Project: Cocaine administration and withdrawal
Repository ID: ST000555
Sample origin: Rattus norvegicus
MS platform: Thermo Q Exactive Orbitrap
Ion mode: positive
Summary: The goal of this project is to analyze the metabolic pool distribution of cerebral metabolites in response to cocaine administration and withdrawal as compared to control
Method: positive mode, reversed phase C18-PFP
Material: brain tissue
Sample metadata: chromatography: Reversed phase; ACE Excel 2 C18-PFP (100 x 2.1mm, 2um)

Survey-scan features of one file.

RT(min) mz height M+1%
4.51 548.9 2.7e4 -
4.52 561.9 8.1e4 37
4.52 544.9 4.2e4 -
4.52 331.0 3.7e4 -
4.52 557.7 3.5e4 -
4.53 985.5 3.7e4 -
4.53 239.1 3.7e4 -
4.53 86.6 3.6e4 -
4.53 257.2 3.5e4 -
4.53 564.6 3.5e4 -
4.53 94.6 3.4e4 -
4.53 314.2 3.3e4 -
4.53 573.1 5.2e4 -
4.53 903.0 3.1e4 -
4.53 568.7 2.6e4 -
4.54 192.2 1.0e5 -
4.54 889.7 9.1e4 45
4.54 584.0 6.0e4 -
4.54 832.9 5.6e4 -
4.54 336.1 3.7e4 -
4.54 193.2 3.6e4 -
4.54 575.6 3.5e4 -
4.54 894.7 3.1e4 -
4.54 579.6 2.8e4 -
4.55 827.5 8.8e4 -
4.55 900.6 7.9e4 -
4.55 918.9 4.7e4 -
4.55 910.7 4.4e4 -
4.56 827.8 7.4e4 -
4.56 595.0 6.5e4 38
4.56 833.1 6.2e4 57
4.56 836.4 4.6e4 -
4.56 908.0 4.5e4 -
4.56 843.7 4.0e4 56
4.56 827.0 3.7e4 -
4.56 904.0 3.7e4 -
4.56 586.7 2.9e4 -
4.56 822.8 2.9e4 -
4.56 787.3 2.6e4 30
4.56 860.4 2.6e4 74
4.56 829.5 4.3e4 -
4.56 841.8 4.2e4 -
4.56 606.2 4.1e4 -
4.56 840.6 3.6e4 -
4.56 836.9 3.1e4 -
4.57 607.1 4.4e4 -
4.57 211.2 3.8e4 -
4.57 406.4 3.4e4 -
4.57 597.4 2.9e4 23
4.58 604.4 4.0e4 -
4.58 617.1 4.0e4 62
4.58 608.9 2.9e4 53
4.58 282.9 2.6e4 -
4.59 628.1 5.2e4 -
4.59 317.3 4.7e4 -
4.59 339.3 3.1e4 -
4.59 208.1 6.5e4 -
4.59 639.1 5.1e4 -
4.59 200.0 4.0e4 -
4.59 316.3 3.1e4 -
4.59 619.7 3.1e4 -
4.59 504.6 3.0e4 -
4.59 623.5 2.9e4 -
4.59 862.4 2.7e4 -
4.59 630.6 2.6e4 -
4.60 204.5 8.6e4 -
4.60 919.6 6.3e4 -
4.60 640.4 4.6e4 -
4.60 635.0 3.9e4 29
4.60 524.9 2.8e4 -
4.61 646.1 3.5e4 -
4.61 524.2 3.3e4 -
4.61 515.2 4.7e4 -
4.61 650.2 4.0e4 -
4.61 657.1 2.6e4 -
4.62 667.8 3.2e4 -
4.62 527.2 2.9e4 -
4.62 673.3 2.7e4 65
4.64 994.8 6.3e4 -
4.64 541.8 5.3e4 -
4.64 550.0 4.0e4 -
4.64 536.3 3.8e4 -
4.64 683.3 3.3e4 53
4.64 552.3 3.2e4 -
4.65 558.9 6.4e4 56
4.65 200.4 6.0e4 -
4.65 550.4 4.7e4 -
4.65 555.4 4.6e4 -
4.65 545.1 3.2e4 -
4.65 561.2 2.8e4 -
4.65 705.4 2.7e4 72
4.66 576.6 9.2e4 -
4.66 200.9 7.9e4 -
4.66 577.8 6.3e4 38
4.66 569.3 3.8e4 -
4.66 562.8 3.4e4 52
4.66 573.1 3.3e4 42
4.66 570.2 3.1e4 -
4.67 957.7 4.5e4 -
4.67 728.4 3.5e4 73
4.67 716.3 3.5e4 53
4.67 568.4 3.4e4 -
4.67 963.4 3.0e4 -
4.68 255.3 7.4e4 -
4.68 595.1 4.6e4 53
4.68 587.5 4.3e4 -
4.68 575.2 4.0e4 -
4.68 595.7 4.2e4 -
4.68 584.0 3.8e4 -
4.68 599.8 3.5e4 -
4.68 408.3 3.4e4 -
4.68 591.0 2.7e4 -
4.68 978.3 2.7e4 -
4.69 205.0 6.2e4 -
4.69 261.2 4.5e4 -
4.69 589.2 3.8e4 -
4.69 597.7 3.7e4 -
4.69 608.5 3.6e4 61
4.69 270.2 3.4e4 -
4.69 749.2 3.4e4 59
4.69 316.2 3.1e4 -
4.69 507.1 2.7e4 -
4.70 612.1 9.9e4 -
4.70 603.1 6.3e4 -
4.70 604.2 5.5e4 -
4.70 614.1 3.9e4 -
4.70 188.1 3.8e4 -
4.70 606.9 3.4e4 -
4.70 505.6 3.2e4 -
4.70 771.3 2.8e4 -
4.70 609.9 2.6e4 -
4.70 620.7 5.8e4 -
4.70 612.7 4.0e4 -
4.70 622.5 3.2e4 -
4.70 520.0 3.2e4 -
4.70 607.7 2.7e4 -
4.70 615.5 2.6e4 -
4.71 630.6 4.4e4 -
4.71 621.8 4.3e4 -
4.71 634.8 4.2e4 -
4.71 638.2 3.5e4 -
4.71 513.6 3.5e4 -
4.71 531.9 3.3e4 -
4.71 626.0 3.2e4 -
4.71 528.5 3.2e4 -
4.71 260.0 3.0e4 -
4.71 520.7 2.7e4 -
4.71 526.3 2.6e4 -
4.72 638.8 8.4e4 -
4.72 629.6 5.3e4 -
4.72 535.7 5.3e4 -
4.72 904.7 3.8e4 -
4.72 631.5 3.6e4 -
4.72 528.1 3.4e4 -
4.72 534.9 2.9e4 -
4.72 539.8 2.9e4 -
4.73 647.0 4.8e4 -
4.73 379.1 4.7e4 38
4.73 542.1 4.6e4 -
4.73 916.0 3.8e4 -
4.73 546.9 3.4e4 -
4.73 624.6 3.0e4 -
4.73 633.4 2.9e4 -
4.73 643.5 2.7e4 -
4.73 525.1 2.6e4 -
4.73 401.4 5.9e4 27
4.73 543.0 5.2e4 52
4.73 798.7 4.9e4 -
4.73 94.3 4.1e4 -
4.73 532.5 3.9e4 55
4.73 648.5 3.9e4 -
4.73 665.6 3.8e4 -
4.73 194.0 3.7e4 -
4.73 550.4 3.4e4 -
4.73 86.6 3.4e4 -
4.73 642.0 3.2e4 -
4.73 538.0 3.2e4 -
4.73 210.0 3.1e4 -
4.74 395.2 5.5e4 -
4.74 656.0 5.1e4 51
4.74 564.0 3.5e4 -
4.74 673.7 3.5e4 -
4.74 426.1 3.2e4 -
4.74 557.0 2.9e4 -
4.74 560.3 2.7e4 -
4.74 551.4 2.7e4 -
4.75 204.2 8.5e4 -
4.75 571.7 5.1e4 50
4.75 566.0 4.4e4 -
4.75 556.6 3.0e4 -
4.76 989.6 8.6e4 -
4.76 228.2 6.6e4 -
4.76 244.2 7.4e4 -
4.76 816.2 4.3e4 -
4.76 338.1 3.2e4 -
4.76 245.2 2.7e4 -
4.76 131.3 2.7e4 -
4.79 409.2 3.8e4 31
4.79 447.4 3.0e4 -
4.79 422.2 3.0e4 -
4.79 894.9 2.9e4 -
4.80 979.2 6.6e4 -
4.81 947.4 8.4e4 -
4.81 336.2 4.6e4 -
4.81 974.4 4.2e4 -
4.81 901.0 3.3e4 -
4.82 959.2 1.2e5 -
4.82 982.6 9.7e4 -
4.82 963.8 6.9e4 -
4.82 946.4 8.5e4 -
4.82 998.4 6.0e4 71
4.82 967.6 4.5e4 -
4.82 912.5 4.1e4 -
4.82 242.1 3.5e4 -
4.83 943.2 8.4e4 -
4.83 165.0 8.1e4 -
4.83 930.3 6.9e4 -
4.83 977.6 6.8e4 -
4.83 811.7 4.5e4 -
4.83 219.1 3.9e4 -
4.83 804.1 3.2e4 -
4.83 214.2 3.0e4 -
4.83 920.4 2.9e4 -
4.83 950.6 2.9e4 -
4.84 932.5 6.2e4 -
4.84 941.0 4.0e4 -
4.84 928.9 3.9e4 -
4.84 953.0 3.6e4 -
4.84 944.9 3.2e4 -
4.84 300.2 2.7e4 -
4.84 247.3 2.6e4 -
4.85 904.2 5.7e4 -
4.85 973.0 5.3e4 -
4.85 852.3 5.0e4 -
4.85 907.1 4.6e4 69
4.85 909.0 4.5e4 -
4.85 936.9 8.0e4 -
4.85 206.2 5.7e4 -
4.85 996.2 4.8e4 -
4.85 218.1 4.3e4 -
4.85 497.9 3.8e4 39
4.85 856.5 3.4e4 -
4.85 906.5 2.7e4 -
4.86 899.0 4.9e4 -
4.86 858.7 2.9e4 -
4.87 862.9 4.0e4 -
4.88 969.6 3.3e4 -
4.89 969.2 4.1e4 40
4.89 879.6 3.9e4 -
4.89 352.1 3.9e4 -
4.89 967.6 3.9e4 -
4.89 948.5 3.7e4 -
4.89 276.2 3.5e4 -
4.89 356.2 3.1e4 -
4.89 329.1 3.0e4 -
4.89 394.7 2.7e4 -
4.89 483.9 2.7e4 -
4.89 405.2 1.0e5 -
4.89 376.2 9.8e4 -
4.89 265.0 8.5e4 23
4.89 263.0 8.4e4 -
4.89 409.1 4.3e4 -
4.89 410.1 3.8e4 -
4.89 262.1 3.8e4 -
4.89 874.3 3.5e4 -
4.89 489.1 2.8e4 -
4.89 384.9 2.7e4 -
4.89 926.9 2.6e4 -
4.89 284.1 2.6e4 -
4.90 376.9 1.0e5 32
4.90 253.1 9.8e4 -
4.90 293.9 8.4e4 -
4.90 407.0 7.4e4 -
4.90 364.9 5.5e4 -
4.90 410.5 5.1e4 -
4.90 508.3 4.8e4 36
4.90 502.5 4.3e4 45
4.90 277.0 4.3e4 -
4.90 447.3 3.8e4 -
4.90 308.4 3.7e4 -
4.90 382.9 3.5e4 -
4.90 413.3 3.2e4 -
4.90 385.9 3.0e4 -
4.90 505.7 2.9e4 -
4.90 273.0 2.8e4 -
4.90 373.7 2.7e4 -
4.90 389.6 2.6e4 -
4.91 374.2 8.3e4 -
4.91 296.0 5.0e4 -
4.91 390.2 4.9e4 38
4.91 310.8 3.8e4 -
4.91 887.9 3.5e4 -
4.91 433.3 3.3e4 34
4.91 511.4 2.9e4 -
4.91 252.4 2.7e4 -
4.92 293.1 6.8e4 -
4.92 270.1 5.3e4 -
4.92 415.3 3.1e4 -
4.93 113.2 3.1e4 -
4.93 505.0 2.9e4 -
4.93 475.5 2.8e4 -
4.94 198.1 8.6e4 -
4.94 470.3 3.7e4 -
4.94 505.5 6.8e4 -
4.94 268.1 5.0e4 -
4.94 231.2 3.4e4 -
4.95 179.3 1.0e5 -
4.95 195.9 9.8e4 -
4.95 500.2 4.0e4 -
4.97 473.4 1.1e5 34
4.97 498.2 6.4e4 30
4.97 86.5 5.7e4 -
4.97 451.1 4.5e4 42
4.97 194.2 4.0e4 -
4.97 350.3 3.7e4 -
4.97 503.3 3.2e4 51
4.97 343.2 3.0e4 -
4.97 467.4 5.0e4 -
4.99 304.1 3.7e4 -
5.00 327.6 3.2e4 -
5.00 326.5 8.0e4 -
5.00 232.1 5.2e4 -
5.00 269.0 4.2e4 -
5.00 215.1 4.1e4 -
5.00 384.1 4.0e4 -
5.00 264.0 3.5e4 -
5.01 258.0 7.3e4 -
5.01 241.1 4.4e4 -
5.01 254.1 2.9e4 -
5.02 300.2 1.1e5 30
5.02 195.1 8.1e4 -
5.02 299.4 7.7e4 -
5.02 294.2 3.4e4 -
5.02 484.1 3.2e4 -
5.03 485.1 2.7e4 -
5.03 271.2 1.1e5 -
5.03 234.0 1.1e5 -
5.03 598.4 4.4e4 -
5.03 248.1 4.0e4 -
5.03 528.3 3.2e4 -
5.04 239.2 6.6e4 -
5.04 446.8 4.7e4 -
5.04 373.2 4.1e4 -
5.04 533.4 3.7e4 53
5.04 558.3 3.6e4 48
5.04 563.5 3.4e4 49
5.04 286.2 3.1e4 -
5.04 357.1 3.1e4 -
5.05 389.2 9.2e4 38
5.05 391.2 7.2e4 40
5.05 233.3 5.0e4 -
5.05 393.2 3.2e4 -
5.06 334.0 8.1e4 -
5.06 299.0 6.8e4 -
5.06 339.3 5.6e4 -
5.06 310.4 3.7e4 -
5.06 353.3 3.4e4 -
5.06 267.2 5.6e4 -
5.07 284.1 9.7e4 -
5.07 144.4 4.0e4 -
5.08 519.7 7.9e4 34
5.08 302.1 4.5e4 -
5.08 454.1 3.6e4 -
5.08 261.3 3.3e4 -
5.08 400.3 3.2e4 -
5.08 503.1 3.0e4 -
5.09 262.2 9.1e4 -
5.09 570.2 7.7e4 38
5.09 347.2 6.2e4 -
5.09 245.2 6.2e4 -
5.09 545.4 6.1e4 31
5.09 341.3 6.1e4 -
5.09 525.3 4.2e4 -
5.09 523.2 2.9e4 -
5.09 348.1 2.8e4 -
5.09 426.5 3.4e4 -
5.09 539.5 3.4e4 -
5.10 277.2 8.0e4 -
5.10 512.0 2.7e4 51
5.10 194.1 2.7e4 -
5.11 228.3 5.7e4 -
5.11 230.2 4.6e4 -
5.11 275.1 3.7e4 -
5.12 243.2 6.8e4 -
5.12 244.1 6.7e4 -
5.12 251.2 5.9e4 -
5.12 216.3 4.8e4 -
5.12 282.3 3.4e4 -
5.12 616.3 3.3e4 -
5.12 224.1 2.7e4 -
5.12 265.2 7.3e4 -
5.12 621.5 5.0e4 -
5.12 276.1 3.5e4 -
5.12 362.1 3.3e4 -
5.12 351.2 2.6e4 -
5.13 354.2 8.7e4 36
5.13 200.2 6.2e4 -
5.13 359.3 6.0e4 -
5.13 225.2 5.6e4 -
5.13 428.4 5.0e4 -
